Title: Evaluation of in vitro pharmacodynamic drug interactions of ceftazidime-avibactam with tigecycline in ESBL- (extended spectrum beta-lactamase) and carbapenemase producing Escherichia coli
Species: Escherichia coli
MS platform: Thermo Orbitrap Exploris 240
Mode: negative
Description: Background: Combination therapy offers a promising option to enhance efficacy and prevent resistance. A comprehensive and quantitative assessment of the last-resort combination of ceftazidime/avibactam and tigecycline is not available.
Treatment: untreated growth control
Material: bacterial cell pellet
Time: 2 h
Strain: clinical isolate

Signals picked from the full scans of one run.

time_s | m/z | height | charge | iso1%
41 | 567.5109 | 1.1e6 | 1 | 38
41 | 393.3745 | 6.6e5 | 1 | 34
41 | 471.4419 | 6.5e5 | - | -
41 | 435.4211 | 5.8e5 | 1 | 33
41 | 485.4216 | 5.5e5 | - | -
41 | 313.2862 | 3.6e5 | - | -
41 | 726.5580 | 3.6e5 | - | -
41 | 412.3802 | 3.5e5 | - | -
41 | 352.2134 | 3.5e5 | - | -
41 | 479.4836 | 3.5e5 | - | -
41 | 527.4681 | 3.1e5 | - | -
41 | 85.0296 | 3.0e5 | - | -
41 | 351.2332 | 2.9e5 | - | -
41 | 441.3953 | 2.8e5 | - | -
41 | 627.5573 | 2.8e5 | - | -
41 | 555.5358 | 2.7e5 | - | -
41 | 352.3226 | 2.7e5 | - | -
41 | 314.0780 | 2.5e5 | - | -
41 | 483.4058 | 2.5e5 | - | -
41 | 547.5457 | 2.4e5 | - | -
41 | 543.4640 | 2.3e5 | - | -
41 | 471.4058 | 2.3e5 | - | -
41 | 539.4796 | 2.3e5 | - | -
41 | 483.4422 | 2.2e5 | - | -
41 | 519.5146 | 2.2e5 | - | -
41 | 525.4523 | 2.2e5 | - | -
41 | 209.1549 | 2.2e5 | - | -
41 | 541.4475 | 2.2e5 | - | -
41 | 499.4006 | 2.2e5 | - | -
41 | 513.4527 | 2.1e5 | - | -
41 | 597.5825 | 1.9e5 | - | -
41 | 639.6298 | 1.9e5 | - | -
41 | 384.3489 | 1.9e5 | - | -
41 | 661.4390 | 1.8e5 | - | -
41 | 166.0405 | 1.8e5 | - | -
41 | 633.6186 | 1.7e5 | - | -
41 | 499.4369 | 1.7e5 | - | -
41 | 555.4997 | 1.6e5 | - | -
42 | 194.9060 | 2.2e6 | - | -
42 | 535.5460 | 2.0e6 | 1 | 40
42 | 491.4834 | 1.9e6 | 1 | 41
42 | 310.2753 | 1.9e6 | 1 | 25
42 | 465.4678 | 1.8e6 | 1 | 43
42 | 403.2356 | 1.4e6 | 1 | 25
42 | 507.5146 | 1.3e6 | 1 | 36
42 | 428.3749 | 1.2e6 | 1 | 33
42 | 577.5930 | 1.2e6 | 1 | 56
42 | 351.3272 | 1.1e6 | 1 | 27
42 | 533.5302 | 1.1e6 | 1 | 43
42 | 619.6395 | 9.9e5 | 1 | 39
42 | 571.4972 | 8.8e5 | 1 | 34
42 | 575.5770 | 8.3e5 | 1 | 49
42 | 549.5615 | 8.3e5 | 1 | 44
42 | 132.8680 | 6.6e5 | - | -
42 | 396.2185 | 6.4e5 | - | -
42 | 599.5292 | 5.9e5 | 1 | 41
42 | 421.4056 | 5.3e5 | - | -
42 | 591.6084 | 5.2e5 | 1 | 58
42 | 633.6549 | 5.1e5 | - | -
42 | 598.5163 | 5.0e5 | - | -
42 | 465.4315 | 4.8e5 | - | -
42 | 396.3488 | 4.8e5 | - | -
42 | 338.3069 | 4.8e5 | - | -
42 | 443.3746 | 4.7e5 | - | -
42 | 507.4783 | 4.6e5 | - | -
42 | 429.3950 | 4.5e5 | - | -
42 | 442.3906 | 4.5e5 | - | -
42 | 848.5339 | 4.2e5 | - | -
42 | 410.3280 | 4.2e5 | - | -
42 | 296.2595 | 4.2e5 | - | -
42 | 501.4168 | 4.0e5 | - | -
42 | 387.3486 | 3.9e5 | - | -
42 | 399.3483 | 3.9e5 | - | -
42 | 414.3595 | 3.8e5 | - | -
42 | 549.5253 | 3.8e5 | - | -
42 | 323.2593 | 3.8e5 | - | -
42 | 401.3640 | 3.8e5 | - | -
42 | 617.6235 | 3.6e5 | - | -
42 | 477.4679 | 3.5e5 | - | -
42 | 443.4108 | 3.3e5 | - | -
42 | 195.9060 | 3.2e5 | - | -
42 | 626.5471 | 3.1e5 | - | -
42 | 441.3589 | 3.1e5 | - | -
42 | 429.3591 | 2.5e5 | - | -
42 | 385.3694 | 2.4e5 | - | -
42 | 701.5296 | 2.4e5 | - | -
42 | 487.4369 | 2.3e5 | - | -
42 | 443.2476 | 2.2e5 | - | -
42 | 591.5721 | 2.2e5 | - | -
42 | 413.3276 | 2.1e5 | - | -
42 | 328.2860 | 1.9e5 | - | -
42 | 527.5043 | 1.6e5 | - | -
42 | 515.3955 | 1.6e5 | - | -
42 | 233.1911 | 2.0e6 | 1 | 22
42 | 419.2304 | 1.7e6 | 1 | 31
42 | 353.3429 | 1.4e6 | - | -
42 | 309.2801 | 1.3e6 | - | -
42 | 406.2352 | 1.3e6 | - | -
42 | 395.3899 | 1.0e6 | 1 | 25
42 | 437.2409 | 9.3e5 | 1 | 27
42 | 417.3227 | 8.8e5 | - | -
42 | 423.3848 | 8.3e5 | 1 | 23
42 | 372.3125 | 7.9e5 | - | -
42 | 412.3438 | 6.8e5 | 1 | 32
42 | 379.3587 | 6.7e5 | - | -
42 | 437.4368 | 6.5e5 | 1 | 29
42 | 428.3385 | 6.4e5 | - | -
42 | 401.3279 | 6.3e5 | - | -
42 | 386.3281 | 5.5e5 | - | -
42 | 359.3171 | 5.2e5 | - | -
42 | 223.1340 | 5.0e5 | - | -
42 | 661.6863 | 4.1e5 | 1 | 39
42 | 415.3070 | 3.7e5 | - | -
42 | 400.3438 | 3.5e5 | - | -
42 | 408.2064 | 3.4e5 | - | -
42 | 459.3695 | 3.4e5 | - | -
42 | 453.2358 | 3.4e5 | - | -
42 | 426.3598 | 3.4e5 | - | -
42 | 357.3016 | 3.0e5 | - | -
42 | 445.3901 | 3.0e5 | - | -
42 | 457.3538 | 3.0e5 | - | -
42 | 403.3435 | 2.9e5 | - | -
42 | 371.2809 | 2.9e5 | - | -
42 | 417.3590 | 2.8e5 | - | -
42 | 443.3383 | 2.7e5 | - | -
42 | 765.4913 | 2.7e5 | - | -
42 | 343.3220 | 2.6e5 | - | -
42 | 415.3435 | 2.6e5 | - | -
42 | 429.3228 | 2.4e5 | - | -
42 | 395.2631 | 2.3e5 | - | -
42 | 481.3327 | 2.2e5 | - | -
42 | 425.4005 | 2.2e5 | - | -
42 | 370.2967 | 2.1e5 | - | -
42 | 497.4215 | 2.1e5 | - | -
42 | 455.3747 | 2.0e5 | - | -
42 | 469.3901 | 1.8e5 | - | -
42 | 455.3384 | 1.7e5 | - | -
43 | 714.5780 | 9.8e5 | 1 | 33
43 | 349.2421 | 9.7e5 | - | -
43 | 320.1617 | 8.5e5 | - | -
43 | 91.0302 | 7.3e5 | - | -
43 | 317.1396 | 7.0e5 | - | -
43 | 700.5634 | 6.0e5 | - | -
43 | 389.2916 | 5.5e5 | - | -
43 | 163.0626 | 4.9e5 | - | -
43 | 220.1469 | 4.5e5 | - | -
43 | 317.2698 | 4.5e5 | - | -
43 | 262.1814 | 4.4e5 | - | -
43 | 375.3118 | 4.1e5 | - | -
43 | 375.2757 | 3.9e5 | - | -
43 | 172.0631 | 3.5e5 | - | -
43 | 703.7327 | 3.1e5 | - | -
43 | 389.2736 | 2.9e5 | - | -
43 | 235.1342 | 2.8e5 | - | -
43 | 459.4059 | 2.6e5 | - | -
43 | 270.2076 | 2.5e5 | - | -
43 | 379.3226 | 2.1e5 | - | -
44 | 107.0364 | 1.2e6 | - | -
44 | 321.2106 | 1.1e6 | - | -
44 | 109.0408 | 9.6e5 | - | -
44 | 298.1659 | 8.2e5 | - | -
44 | 281.2123 | 7.4e5 | - | -
44 | 408.2144 | 7.3e5 | - | -
44 | 417.2512 | 7.2e5 | - | -
44 | 347.2266 | 5.7e5 | - | -
44 | 388.2249 | 5.7e5 | - | -
44 | 297.0472 | 4.3e5 | - | -
44 | 373.2603 | 4.1e5 | - | -
44 | 301.2750 | 3.9e5 | - | -
44 | 359.2806 | 3.8e5 | - | -
44 | 387.3123 | 3.1e5 | - | -
44 | 404.2198 | 2.9e5 | - | -
44 | 282.2440 | 2.7e5 | - | -
44 | 357.2653 | 2.7e5 | - | -
44 | 430.2637 | 2.7e5 | - | -
44 | 315.0754 | 2.6e5 | - | -
44 | 407.2840 | 2.5e5 | - | -
44 | 337.3115 | 1.9e6 | 1 | 17
44 | 239.1654 | 1.3e6 | 1 | 17
44 | 714.4519 | 1.1e6 | 1 | 36
44 | 303.2331 | 1.0e6 | - | -
44 | 426.2173 | 8.6e5 | - | -
44 | 453.3954 | 7.9e5 | 1 | 38
44 | 623.5978 | 7.3e5 | - | -
44 | 154.0637 | 6.7e5 | - | -
44 | 361.1877 | 5.0e5 | - | -
44 | 421.2997 | 4.9e5 | - | -
44 | 668.4306 | 4.7e5 | - | -
44 | 246.1500 | 4.5e5 | - | -
44 | 194.0823 | 4.4e5 | - | -
44 | 395.3536 | 4.2e5 | - | -
44 | 171.8319 | 3.9e5 | - | -
44 | 310.2834 | 3.4e5 | - | -
44 | 295.1663 | 3.4e5 | - | -
44 | 340.2941 | 3.3e5 | - | -
44 | 387.2757 | 2.4e5 | - | -
44 | 389.2554 | 2.2e5 | - | -
45 | 379.2527 | 2.1e6 | 1 | 17
45 | 223.0285 | 2.0e6 | - | -
45 | 700.4361 | 2.0e6 | 1 | 45
